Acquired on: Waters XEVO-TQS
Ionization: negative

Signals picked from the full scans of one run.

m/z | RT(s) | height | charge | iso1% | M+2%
226.790 | 479 | 9.7e6 | - | - | -
475.541 | 481 | 1.7e7 | - | - | -
157.952 | 481 | 1.7e7 | - | - | -
155.454 | 481 | 1.7e7 | - | - | -
158.080 | 481 | 1.6e7 | - | - | -
157.824 | 481 | 1.6e7 | - | - | -
323.158 | 481 | 1.5e7 | - | - | -
132.465 | 481 | 1.5e7 | - | - | -
378.606 | 481 | 1.5e7 | - | - | -
134.386 | 481 | 1.4e7 | - | - | -
224.677 | 481 | 1.3e7 | - | - | -
136.755 | 481 | 1.1e7 | - | - | -
136.627 | 481 | 1.1e7 | - | - | -
155.326 | 481 | 1.1e7 | - | - | -
224.613 | 481 | 1.1e7 | - | - | -
225.061 | 481 | 1.1e7 | - | - | -
61.763 | 481 | 1.1e7 | - | - | -
136.691 | 481 | 1.1e7 | - | - | -
226.918 | 481 | 1.0e7 | - | - | -
378.926 | 481 | 1.0e7 | - | - | -
224.549 | 481 | 1.0e7 | - | - | -
340.189 | 481 | 9.8e6 | - | - | -
224.357 | 481 | 9.6e6 | - | - | -
257.654 | 481 | 9.1e6 | - | - | -
227.046 | 481 | 9.0e6 | - | - | -
296.649 | 481 | 8.7e6 | - | - | -
226.726 | 481 | 8.6e6 | - | - | -
253.748 | 481 | 8.3e6 | - | - | -
62.147 | 481 | 8.3e6 | - | - | -
379.439 | 481 | 8.1e6 | - | - | -
278.593 | 481 | 7.8e6 | - | - | -
311.697 | 481 | 7.7e6 | - | - | -
226.598 | 481 | 7.6e6 | - | - | -
378.478 | 483 | 1.7e7 | - | - | -
378.542 | 483 | 1.6e7 | - | - | -
157.376 | 483 | 1.3e7 | - | - | -
741.099 | 483 | 1.3e7 | - | - | -
379.054 | 483 | 1.1e7 | - | - | -
134.322 | 483 | 1.1e7 | - | - | -
378.670 | 483 | 1.1e7 | - | - | -
